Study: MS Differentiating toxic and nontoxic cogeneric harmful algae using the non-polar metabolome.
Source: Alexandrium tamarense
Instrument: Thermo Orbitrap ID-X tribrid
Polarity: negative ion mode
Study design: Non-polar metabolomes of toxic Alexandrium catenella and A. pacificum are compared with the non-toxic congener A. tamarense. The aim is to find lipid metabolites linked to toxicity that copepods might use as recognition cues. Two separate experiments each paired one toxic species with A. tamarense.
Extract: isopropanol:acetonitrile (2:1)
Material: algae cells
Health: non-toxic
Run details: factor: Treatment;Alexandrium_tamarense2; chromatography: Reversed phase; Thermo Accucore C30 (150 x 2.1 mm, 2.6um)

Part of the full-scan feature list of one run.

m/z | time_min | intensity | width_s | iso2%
955.564 | 3.37 | 7.5e5 | 4 | -
643.479 | 3.37 | 3.9e5 | 6 | -
755.487 | 3.37 | 3.3e5 | 4 | -
890.600 | 3.37 | 2.4e5 | 4 | -
638.544 | 3.37 | 2.1e5 | 8 | -
1095.633 | 3.38 | 2.2e5 | 4 | -
345.104 | 3.38 | 1.7e5 | 6 | -
984.839 | 3.39 | 7.1e5 | 4 | 21
693.495 | 3.39 | 4.8e5 | 4 | -
817.511 | 3.39 | 4.2e5 | 4 | -
855.488 | 3.39 | 2.6e5 | 4 | -
1183.909 | 3.39 | 2.2e5 | 3 | -
591.535 | 3.39 | 1.7e5 | 6 | -
842.579 | 3.40 | 5.2e5 | 6 | 21
509.395 | 3.40 | 3.2e5 | 3 | -
874.605 | 3.40 | 2.3e5 | 7 | -
725.500 | 3.40 | 2.1e5 | 10 | -
871.519 | 3.40 | 1.9e5 | 3 | -
676.479 | 3.40 | 1.7e5 | 4 | -
555.383 | 3.41 | 8.7e5 | 4 | -
652.479 | 3.41 | 7.4e5 | 4 | 17
827.786 | 3.41 | 5.3e5 | 3 | 41
949.535 | 3.41 | 4.3e5 | 4 | -
791.543 | 3.41 | 3.8e5 | 4 | -
458.397 | 3.41 | 3.5e5 | 3 | -
981.580 | 3.41 | 3.3e5 | 6 | -
609.473 | 3.41 | 3.0e5 | 4 | -
993.664 | 3.41 | 2.3e5 | 3 | -
623.435 | 3.41 | 2.1e5 | 8 | -
159.975 | 3.41 | 2.1e5 | 4 | -
621.452 | 3.41 | 2.1e5 | 3 | 77
806.562 | 3.41 | 2.0e5 | 4 | -
589.520 | 3.41 | 1.7e5 | 5 | -
565.520 | 3.41 | 1.1e6 | 6 | -
651.484 | 3.41 | 9.1e5 | 4 | 32
861.585 | 3.41 | 7.3e5 | 4 | 17
1010.855 | 3.41 | 7.3e5 | 3 | 19
467.411 | 3.41 | 6.0e5 | 8 | -
683.420 | 3.41 | 5.1e5 | 3 | -
621.546 | 3.41 | 5.0e5 | 14 | -
689.463 | 3.41 | 4.4e5 | 4 | -
675.484 | 3.41 | 3.5e5 | 13 | -
792.563 | 3.41 | 2.8e5 | 3 | -
619.530 | 3.41 | 2.2e5 | 5 | -
747.484 | 3.41 | 1.8e5 | 4 | -
830.510 | 3.41 | 1.8e5 | 4 | -
835.543 | 3.41 | 1.7e5 | 3 | -
1283.702 | 3.42 | 1.1e6 | 4 | 24
595.530 | 3.42 | 7.5e5 | 7 | 9
664.516 | 3.42 | 6.8e5 | 4 | -
878.600 | 3.42 | 5.5e5 | 4 | -
773.500 | 3.42 | 4.9e5 | 4 | -
793.511 | 3.42 | 4.4e5 | 3 | -
744.482 | 3.42 | 3.0e5 | 5 | -
231.932 | 3.42 | 2.5e5 | 7 | -
627.484 | 3.42 | 2.4e5 | 3 | -
670.401 | 3.42 | 2.2e5 | 2 | -
505.464 | 3.42 | 1.9e5 | 4 | -
1765.951 | 3.42 | 1.9e5 | 40 | -
373.010 | 3.42 | 1.8e5 | 13 | -
584.416 | 3.42 | 1.7e5 | 2 | -
818.579 | 3.43 | 9.7e5 | 4 | -
680.430 | 3.43 | 7.1e5 | 4 | 32
743.487 | 3.43 | 6.5e5 | 4 | 21
602.446 | 3.43 | 5.0e5 | 4 | -
933.502 | 3.43 | 3.4e5 | 3 | -
635.562 | 3.43 | 3.3e5 | 15 | -
437.400 | 3.43 | 3.2e5 | 5 | -
197.808 | 3.43 | 3.1e5 | 2 | -
634.424 | 3.43 | 2.5e5 | 4 | -
583.413 | 3.43 | 2.3e5 | 3 | -
607.413 | 3.43 | 2.1e5 | 4 | -
635.489 | 3.43 | 2.1e5 | 4 | -
1703.068 | 3.43 | 1.7e5 | 2 | -
1079.287 | 3.43 | 1.7e5 | 3 | -
509.495 | 3.44 | 3.3e5 | 4 | -
769.562 | 3.44 | 2.8e5 | 4 | -
792.527 | 3.44 | 2.3e5 | 4 | -
533.389 | 3.44 | 1.9e5 | 3 | -
813.516 | 3.45 | 5.3e5 | 5 | -
1380.938 | 3.45 | 1.7e5 | 3 | -
869.542 | 3.46 | 8.0e5 | 4 | 15
697.449 | 3.46 | 4.5e5 | 4 | -
609.546 | 3.46 | 3.1e5 | 3 | -
868.595 | 3.46 | 2.4e5 | 4 | -
1618.056 | 3.46 | 2.0e5 | 3 | -
769.484 | 3.47 | 1.1e6 | 6 | -
577.520 | 3.47 | 8.3e5 | 6 | 11
1632.006 | 3.47 | 8.1e5 | 3 | 48
834.474 | 3.47 | 4.5e5 | 6 | -
686.500 | 3.47 | 4.1e5 | 4 | -
628.461 | 3.47 | 4.1e5 | 7 | -
1614.028 | 3.47 | 2.5e5 | 4 | 58
653.442 | 3.47 | 2.5e5 | 3 | -
641.465 | 3.47 | 2.4e5 | 5 | -
650.581 | 3.47 | 1.8e5 | 3 | -
650.500 | 3.48 | 3.2e5 | 4 | -
1001.550 | 3.48 | 2.4e5 | 4 | -
677.442 | 3.49 | 1.0e6 | 3 | -
173.435 | 3.49 | 3.3e5 | 7 | -
913.569 | 3.49 | 2.1e5 | 4 | -
764.470 | 3.49 | 1.7e5 | 3 | -
710.477 | 3.49 | 1.6e5 | 5 | -
730.475 | 3.50 | 1.1e6 | 4 | 11
1145.683 | 3.50 | 6.1e5 | 4 | -
721.450 | 3.50 | 5.4e5 | 4 | -
673.468 | 3.50 | 5.0e5 | 3 | -
682.526 | 3.50 | 3.9e5 | 3 | -
1553.957 | 3.50 | 2.6e5 | 5 | 50
745.517 | 3.50 | 1.8e5 | 4 | -
652.515 | 3.50 | 1.7e5 | 2 | -
1237.778 | 3.50 | 1.6e5 | 3 | -
833.471 | 3.51 | 1.0e6 | 6 | -
640.461 | 3.51 | 4.9e5 | 7 | -
999.498 | 3.51 | 3.9e5 | 3 | -
1064.536 | 3.51 | 3.3e5 | 3 | 26
1600.045 | 3.51 | 2.5e5 | 4 | -
805.503 | 3.51 | 2.4e5 | 4 | -
771.546 | 3.51 | 1.9e5 | 6 | -
759.491 | 3.51 | 1.8e5 | 6 | -
705.471 | 3.52 | 9.0e5 | 5 | -
1632.069 | 3.52 | 2.5e5 | 4 | 58
850.589 | 3.52 | 2.5e5 | 6 | -
1596.095 | 3.52 | 2.4e5 | 2 | -
1513.997 | 3.52 | 2.1e5 | 2 | -
1366.976 | 3.52 | 7.4e5 | 3 | 31
809.509 | 3.52 | 2.4e5 | 4 | -
1365.976 | 3.52 | 2.3e5 | 18 | -
1551.065 | 3.52 | 2.1e5 | 2 | -
763.501 | 3.52 | 2.0e5 | 3 | -
794.506 | 3.53 | 8.6e5 | 4 | -
1386.981 | 3.53 | 5.9e5 | 3 | 30
620.489 | 3.53 | 4.4e5 | 8 | -
877.580 | 3.53 | 2.7e5 | 4 | -
1557.990 | 3.53 | 2.4e5 | 3 | 74
891.530 | 3.53 | 1.8e5 | 3 | -
849.585 | 3.54 | 3.8e5 | 5 | -
794.542 | 3.54 | 3.5e5 | 4 | -
839.532 | 3.54 | 2.5e5 | 3 | -
656.466 | 3.54 | 2.1e5 | 2 | -
869.543 | 3.56 | 8.6e5 | 4 | 16
1495.060 | 3.56 | 3.0e5 | 3 | 46
734.483 | 3.56 | 2.5e5 | 4 | -
1625.102 | 3.56 | 2.4e5 | 3 | 100
894.587 | 3.57 | 2.4e5 | 5 | 51
639.438 | 3.57 | 1.7e5 | 4 | -
1634.193 | 3.58 | 6.5e5 | 4 | 51
1504.150 | 3.58 | 4.2e5 | 3 | 45
951.235 | 3.58 | 3.5e5 | 3 | 46
1764.235 | 3.58 | 2.9e5 | 4 | 68
842.561 | 3.58 | 2.8e5 | 6 | -
764.545 | 3.58 | 1.9e5 | 4 | -
766.524 | 3.59 | 2.1e5 | 5 | -
972.604 | 3.61 | 2.7e5 | 5 | 24
654.477 | 3.61 | 2.1e5 | 9 | -
1678.198 | 3.61 | 1.6e5 | 3 | 37
653.442 | 3.62 | 5.3e5 | 3 | -
696.453 | 3.62 | 1.7e5 | 3 | -
697.449 | 3.64 | 6.5e5 | 4 | 13
660.461 | 3.64 | 3.9e5 | 4 | -
837.498 | 3.64 | 3.3e5 | 4 | -
691.479 | 3.64 | 3.0e5 | 3 | -
792.540 | 3.64 | 2.0e5 | 3 | -
829.547 | 3.64 | 2.0e5 | 3 | -
863.600 | 3.64 | 1.9e5 | 8 | -
659.445 | 3.64 | 8.3e5 | 4 | 41
552.509 | 3.64 | 5.5e5 | 10 | -
467.411 | 3.64 | 4.9e5 | 12 | -
804.584 | 3.64 | 4.6e5 | 3 | -
905.544 | 3.64 | 3.9e5 | 3 | -
669.495 | 3.64 | 2.6e5 | 5 | -
794.498 | 3.64 | 2.3e5 | 4 | -
619.530 | 3.64 | 2.0e5 | 6 | -
759.482 | 3.64 | 2.0e5 | 4 | -
733.635 | 3.64 | 1.8e5 | 9 | -
537.348 | 3.65 | 1.2e6 | 4 | -
696.542 | 3.65 | 8.6e5 | 3 | -
508.483 | 3.65 | 7.9e5 | 4 | -
727.516 | 3.65 | 6.3e5 | 10 | 13
986.504 | 3.65 | 5.4e5 | 4 | -
425.400 | 3.65 | 4.2e5 | 12 | -
999.498 | 3.65 | 4.0e5 | 4 | -
591.535 | 3.65 | 3.5e5 | 10 | -
623.562 | 3.65 | 3.3e5 | 3 | -
523.474 | 3.65 | 2.8e5 | 9 | -
551.469 | 3.65 | 2.6e5 | 12 | -
735.614 | 3.65 | 2.6e5 | 9 | -
933.567 | 3.65 | 2.5e5 | 5 | -
1313.919 | 3.65 | 2.5e5 | 2 | -
597.452 | 3.65 | 2.2e5 | 3 | -
787.533 | 3.65 | 2.2e5 | 6 | -
563.504 | 3.65 | 2.1e5 | 11 | -
523.511 | 3.65 | 2.1e5 | 7 | -
789.530 | 3.65 | 2.1e5 | 4 | -
581.551 | 3.65 | 2.1e5 | 3 | -
509.495 | 3.65 | 1.8e5 | 4 | -
763.646 | 3.65 | 1.7e5 | 10 | -
623.525 | 3.65 | 1.6e5 | 6 | -
565.520 | 3.66 | 9.9e5 | 7 | -
701.500 | 3.66 | 8.4e5 | 10 | 16
722.469 | 3.66 | 8.2e5 | 4 | -
712.516 | 3.66 | 6.4e5 | 4 | -
579.535 | 3.66 | 6.2e5 | 7 | -
577.520 | 3.66 | 6.2e5 | 8 | -
647.453 | 3.66 | 6.0e5 | 6 | -
997.519 | 3.66 | 5.4e5 | 4 | -
919.558 | 3.66 | 4.5e5 | 4 | -
662.500 | 3.66 | 4.0e5 | 4 | -
679.588 | 3.66 | 3.1e5 | 10 | -
610.549 | 3.66 | 3.0e5 | 9 | -
707.619 | 3.66 | 2.8e5 | 9 | -
663.593 | 3.66 | 2.6e5 | 9 | -
1259.701 | 3.66 | 2.5e5 | 6 | -
691.458 | 3.66 | 2.5e5 | 4 | -
547.438 | 3.66 | 2.3e5 | 3 | -
653.500 | 3.66 | 2.1e5 | 8 | -
869.558 | 3.66 | 2.0e5 | 12 | -
549.490 | 3.66 | 1.9e5 | 10 | -
637.541 | 3.66 | 1.9e5 | 5 | -
467.422 | 3.66 | 1.8e5 | 5 | -
581.515 | 3.66 | 1.8e5 | 6 | -
595.494 | 3.66 | 1.8e5 | 7 | -
639.557 | 3.66 | 1.8e5 | 4 | -
571.436 | 3.66 | 1.7e5 | 3 | -
709.599 | 3.66 | 1.7e5 | 12 | -
661.578 | 3.66 | 1.7e5 | 9 | -
765.625 | 3.66 | 1.6e5 | 10 | -
1545.119 | 3.66 | 1.6e5 | 3 | -
867.530 | 3.67 | 1.2e6 | 6 | -
595.530 | 3.67 | 8.4e5 | 7 | -
864.546 | 3.67 | 4.7e5 | 5 | -
621.546 | 3.67 | 4.6e5 | 10 | -
643.494 | 3.67 | 4.3e5 | 4 | -
693.604 | 3.67 | 3.9e5 | 10 | -
861.546 | 3.67 | 3.5e5 | 4 | -
849.585 | 3.67 | 3.5e5 | 6 | -
685.489 | 3.67 | 3.4e5 | 4 | -
815.532 | 3.67 | 3.2e5 | 4 | -
719.510 | 3.67 | 2.6e5 | 7 | -
173.435 | 3.67 | 2.4e5 | 7 | -
618.474 | 3.67 | 2.4e5 | 4 | -
593.515 | 3.67 | 2.4e5 | 10 | -
553.483 | 3.67 | 1.9e5 | 8 | -
735.465 | 3.67 | 1.9e5 | 6 | -
433.263 | 3.67 | 1.9e5 | 3 | -
649.614 | 3.67 | 1.8e5 | 11 | -
635.525 | 3.67 | 1.7e5 | 6 | -
917.546 | 3.68 | 8.2e5 | 5 | -
897.589 | 3.68 | 4.7e5 | 4 | -
607.530 | 3.68 | 4.0e5 | 10 | -
1337.919 | 3.68 | 3.9e5 | 3 | 42
910.536 | 3.68 | 3.3e5 | 5 | -
231.932 | 3.68 | 2.6e5 | 7 | -
1249.801 | 3.68 | 2.4e5 | 3 | -
984.679 | 3.68 | 2.2e5 | 7 | -
565.483 | 3.68 | 1.8e5 | 11 | -
750.634 | 3.68 | 1.8e5 | 9 | -
1361.918 | 3.69 | 8.1e5 | 3 | 49
1017.577 | 3.69 | 6.6e5 | 4 | 20
1093.302 | 3.69 | 3.9e5 | 4 | -
293.176 | 3.69 | 3.7e5 | 9 | -
455.422 | 3.69 | 2.7e5 | 3 | -
580.539 | 3.69 | 2.6e5 | 6 | -
677.572 | 3.69 | 2.3e5 | 10 | -
605.551 | 3.69 | 2.1e5 | 9 | -
383.353 | 3.69 | 1.9e5 | 6 | -
746.469 | 3.70 | 9.1e5 | 5 | -
913.497 | 3.70 | 5.0e5 | 3 | -
786.530 | 3.70 | 4.8e5 | 5 | -
823.569 | 3.70 | 4.6e5 | 6 | -
159.975 | 3.70 | 2.4e5 | 7 | -
720.448 | 3.70 | 2.4e5 | 4 | -
895.446 | 3.70 | 2.0e5 | 4 | -
969.687 | 3.70 | 1.9e5 | 5 | -
539.469 | 3.70 | 1.8e5 | 9 | -
817.436 | 3.71 | 1.0e6 | 4 | 15
686.476 | 3.71 | 9.4e5 | 4 | -
879.595 | 3.71 | 9.0e5 | 5 | 16
845.542 | 3.71 | 8.0e5 | 4 | 20
411.221 | 3.71 | 7.1e5 | 3 | -
770.498 | 3.71 | 6.4e5 | 4 | -
847.569 | 3.71 | 6.3e5 | 4 | -
451.416 | 3.71 | 3.2e5 | 9 | -
749.515 | 3.71 | 3.1e5 | 3 | -
311.296 | 3.71 | 3.0e5 | 5 | -
664.516 | 3.71 | 2.8e5 | 4 | -
969.756 | 3.71 | 2.0e5 | 4 | -
649.541 | 3.71 | 1.7e5 | 10 | -
657.452 | 3.71 | 1.6e5 | 3 | -
746.506 | 3.72 | 5.4e5 | 4 | -
621.521 | 3.72 | 4.1e5 | 8 | -
1279.812 | 3.72 | 3.3e5 | 3 | 42
579.499 | 3.72 | 3.2e5 | 9 | -
651.557 | 3.72 | 3.1e5 | 8 | -
879.559 | 3.72 | 2.7e5 | 4 | -
758.498 | 3.72 | 2.5e5 | 4 | -
691.588 | 3.72 | 2.4e5 | 9 | -
811.498 | 3.72 | 1.8e5 | 3 | -
609.546 | 3.73 | 5.5e5 | 9 | -
695.525 | 3.73 | 5.0e5 | 5 | -
1031.561 | 3.73 | 4.5e5 | 6 | 36
521.459 | 3.73 | 4.3e5 | 9 | -
833.554 | 3.73 | 3.6e5 | 4 | -
709.526 | 3.73 | 2.7e5 | 6 | -
665.572 | 3.73 | 2.4e5 | 9 | -
650.500 | 3.73 | 2.3e5 | 7 | -
677.609 | 3.73 | 2.0e5 | 9 | -
1233.806 | 3.73 | 1.8e5 | 3 | -
693.495 | 3.73 | 1.6e5 | 7 | -
695.631 | 3.74 | 4.2e5 | 5 | -
1239.652 | 3.74 | 4.1e5 | 4 | 44
509.459 | 3.74 | 2.9e5 | 7 | -
508.446 | 3.74 | 2.1e5 | 6 | -
749.630 | 3.74 | 2.0e5 | 10 | -
817.514 | 3.74 | 1.9e5 | 6 | -
1161.636 | 3.74 | 1.9e5 | 3 | -
707.583 | 3.74 | 1.7e5 | 11 | -
794.543 | 3.74 | 1.7e5 | 3 | -
481.427 | 3.75 | 5.4e5 | 9 | -
715.500 | 3.75 | 4.7e5 | 4 | -
693.471 | 3.75 | 3.5e5 | 5 | -
1009.611 | 3.75 | 2.1e5 | 3 | -
968.684 | 3.75 | 2.0e5 | 6 | -
521.495 | 3.76 | 8.9e5 | 6 | -
789.516 | 3.76 | 5.9e5 | 4 | -
842.579 | 3.76 | 5.7e5 | 6 | -
647.537 | 3.76 | 5.5e5 | 5 | -
495.443 | 3.76 | 2.1e5 | 10 | -
963.549 | 3.76 | 2.1e5 | 6 | -
794.489 | 3.76 | 1.9e5 | 3 | -
719.620 | 3.76 | 1.9e5 | 10 | -
1139.620 | 3.76 | 1.7e5 | 2 | -
635.453 | 3.76 | 1.2e6 | 4 | -
507.443 | 3.76 | 5.4e5 | 5 | -
439.416 | 3.76 | 5.2e5 | 7 | -
719.487 | 3.76 | 4.8e5 | 6 | -
299.099 | 3.76 | 3.7e5 | 10 | -
649.577 | 3.76 | 3.5e5 | 9 | -
816.519 | 3.76 | 3.1e5 | 4 | -
748.498 | 3.76 | 3.0e5 | 3 | -
453.432 | 3.76 | 2.9e5 | 3 | -
970.509 | 3.76 | 2.8e5 | 4 | -
861.499 | 3.76 | 2.6e5 | 3 | -
882.611 | 3.76 | 2.3e5 | 3 | -
345.104 | 3.76 | 2.3e5 | 10 | -
670.482 | 3.76 | 2.0e5 | 2 | -
705.604 | 3.76 | 1.8e5 | 9 | -
647.598 | 3.76 | 1.8e5 | 9 | -
633.546 | 3.76 | 1.7e5 | 11 | -
655.458 | 3.77 | 1.1e6 | 3 | -
698.468 | 3.77 | 9.0e5 | 2 | -
649.468 | 3.77 | 8.3e5 | 3 | -
634.505 | 3.77 | 3.3e5 | 3 | -
607.567 | 3.77 | 3.3e5 | 3 | -
859.667 | 3.77 | 3.1e5 | 4 | -
765.516 | 3.77 | 2.5e5 | 4 | -
707.510 | 3.77 | 1.9e5 | 3 | -
721.635 | 3.77 | 1.9e5 | 10 | -
857.651 | 3.77 | 1.9e5 | 7 | -
831.331 | 3.77 | 1.8e5 | 2 | -
906.632 | 3.77 | 1.8e5 | 3 | -
465.432 | 3.77 | 1.6e5 | 12 | -
637.577 | 3.77 | 1.6e5 | 9 | -
916.535 | 3.78 | 2.9e5 | 2 | -
776.545 | 3.78 | 2.7e5 | 3 | -
647.434 | 3.78 | 1.7e5 | 2 | -
912.582 | 3.79 | 7.3e5 | 9 | 19
1455.056 | 3.79 | 4.5e5 | 3 | 54
1760.197 | 3.79 | 1.6e5 | 3 | -
784.559 | 3.81 | 2.0e5 | 6 | -
834.567 | 3.83 | 9.7e5 | 7 | 29
784.572 | 3.83 | 3.3e5 | 4 | -
623.467 | 3.84 | 1.7e5 | 8 | -
851.623 | 3.84 | 1.6e5 | 6 | -
669.496 | 3.85 | 5.7e5 | 7 | -
802.561 | 3.85 | 2.7e5 | 7 | -
1519.090 | 3.86 | 3.2e5 | 5 | 55
716.487 | 3.86 | 2.4e5 | 5 | -
1544.160 | 3.86 | 2.2e5 | 4 | 55
1607.172 | 3.87 | 9.6e5 | 6 | 64
879.596 | 3.87 | 3.4e5 | 5 | -
846.529 | 3.88 | 3.1e5 | 4 | -
985.503 | 3.88 | 2.9e5 | 4 | -
730.503 | 3.89 | 2.5e5 | 4 | -
784.574 | 3.89 | 2.3e5 | 4 | -
727.516 | 3.89 | 2.0e5 | 3 | -
747.510 | 3.89 | 1.8e5 | 3 | -
1365.950 | 3.90 | 9.7e5 | 3 | 47
899.605 | 3.90 | 2.8e5 | 3 | -
551.506 | 3.90 | 2.5e5 | 4 | -
586.483 | 3.91 | 9.0e5 | 2 | -
748.484 | 3.91 | 8.5e5 | 3 | -
649.468 | 3.91 | 5.4e5 | 4 | -
972.627 | 3.91 | 5.1e5 | 5 | 23
675.484 | 3.91 | 3.0e5 | 4 | -
875.562 | 3.91 | 2.6e5 | 4 | -
1543.084 | 3.91 | 2.4e5 | 3 | 70
738.532 | 3.91 | 2.4e5 | 4 | -
695.445 | 3.91 | 2.1e5 | 6 | -
717.474 | 3.91 | 2.0e5 | 3 | -
